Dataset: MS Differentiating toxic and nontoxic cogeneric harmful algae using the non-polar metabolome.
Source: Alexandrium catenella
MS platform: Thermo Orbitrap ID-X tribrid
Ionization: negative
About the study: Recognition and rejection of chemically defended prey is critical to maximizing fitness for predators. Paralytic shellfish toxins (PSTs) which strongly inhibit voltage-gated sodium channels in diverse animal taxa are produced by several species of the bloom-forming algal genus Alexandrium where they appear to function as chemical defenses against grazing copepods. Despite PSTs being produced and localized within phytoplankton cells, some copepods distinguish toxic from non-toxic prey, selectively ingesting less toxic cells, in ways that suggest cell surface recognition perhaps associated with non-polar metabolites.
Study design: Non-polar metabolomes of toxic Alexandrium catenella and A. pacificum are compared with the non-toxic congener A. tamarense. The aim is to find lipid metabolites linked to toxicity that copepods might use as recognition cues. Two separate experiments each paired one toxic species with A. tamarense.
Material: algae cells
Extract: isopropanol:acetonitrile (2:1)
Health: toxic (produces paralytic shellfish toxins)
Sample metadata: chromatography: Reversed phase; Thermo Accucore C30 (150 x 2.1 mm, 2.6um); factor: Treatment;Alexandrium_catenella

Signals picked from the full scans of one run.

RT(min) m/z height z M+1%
2.63 375.315 4.4e5 1 34
2.63 1162.920 3.9e5 1 26
2.63 667.479 3.7e5 1 49
2.63 499.322 2.5e5 - -
2.63 705.399 2.2e5 - -
2.63 879.494 1.9e5 1 45
2.64 159.975 3.3e5 - -
2.64 664.479 1.4e5 - -
2.64 463.310 1.2e5 - -
2.65 1014.535 3.0e5 1 62
2.65 1045.527 2.3e5 - -
2.65 992.522 2.2e5 1 86
2.65 643.406 1.5e5 - -
2.65 255.233 1.1e5 - -
2.66 966.917 1.7e5 - -
2.67 998.540 3.5e5 1 55
2.67 984.260 1.7e5 - -
2.67 597.391 1.3e5 - -
2.67 1003.528 1.3e5 - -
2.67 1033.574 1.1e5 - -
2.67 683.474 1.1e5 - -
2.67 985.278 9.1e4 - -
2.68 721.420 3.4e5 1 31
2.68 902.549 1.8e5 - -
2.68 762.470 1.1e5 - -
2.68 1327.669 9.2e4 1 107
2.69 735.450 2.6e5 1 44
2.69 598.394 9.3e4 - -
2.69 770.542 9.0e4 - -
2.69 465.305 5.1e5 1 37
2.69 1017.471 3.0e5 - -
2.69 669.422 1.8e5 - -
2.69 170.833 1.4e5 - -
2.69 867.494 1.3e5 - -
2.69 920.611 1.2e5 - -
2.69 929.511 1.1e5 1 89
2.70 838.605 4.4e5 1 54
2.70 1365.976 1.8e5 - -
2.70 508.233 1.5e5 - -
2.70 409.311 1.3e5 - -
2.70 281.249 1.2e5 - -
2.70 581.369 1.1e5 - -
2.70 1000.534 1.0e5 - -
2.70 1506.965 9.7e4 - -
2.71 1162.920 2.6e5 - -
2.71 774.574 2.4e5 1 56
2.71 511.311 1.9e5 - -
2.71 1212.916 1.9e5 - -
2.71 736.404 1.8e5 - -
2.71 869.506 1.8e5 - -
2.71 1465.970 1.6e5 - -
2.71 827.424 1.4e5 - -
2.71 458.422 1.2e5 - -
2.71 479.338 1.2e5 - -
2.72 669.458 4.7e5 1 43
2.72 836.532 4.6e5 - -
2.72 922.569 4.1e5 1 40
2.72 522.381 3.2e5 - -
2.72 1303.670 2.7e5 1 85
2.72 837.548 2.5e5 1 50
2.72 431.299 2.0e5 - -
2.72 1018.475 2.0e5 - -
2.72 1295.822 2.0e5 - -
2.72 719.453 1.3e5 - -
2.72 485.349 1.2e5 - -
2.72 503.390 1.1e5 - -
2.72 627.401 1.1e5 - -
2.72 1262.912 1.1e5 - -
2.72 734.414 1.0e5 - -
2.72 769.415 1.0e5 - -
2.72 323.013 9.4e4 - -
2.72 551.470 8.7e4 - -
2.73 908.647 5.0e5 1 63
2.73 683.428 4.8e5 1 39
2.73 809.449 4.6e5 1 65
2.73 159.975 4.5e5 - -
2.73 623.393 4.3e5 - -
2.73 858.574 3.6e5 1 69
2.73 836.509 3.5e5 1 52
2.73 649.408 3.2e5 - -
2.73 839.520 3.1e5 1 52
2.73 1165.618 2.1e5 - -
2.73 761.506 1.8e5 - -
2.73 905.530 1.5e5 - -
2.73 695.391 1.5e5 - -
2.73 156.981 1.5e5 - -
2.73 746.414 1.4e5 - -
2.73 775.477 1.4e5 - -
2.73 958.482 1.3e5 - -
2.73 999.531 1.0e5 - -
2.73 774.516 9.0e4 - -
2.74 1132.757 4.3e5 - -
2.74 1741.999 3.8e5 1 117
2.74 727.417 3.7e5 1 50
2.74 637.385 3.3e5 1 52
2.74 697.407 2.8e5 1 41
2.74 668.511 2.2e5 1 52
2.74 870.454 1.9e5 - -
2.74 1023.224 1.8e5 - -
2.74 477.326 1.8e5 - -
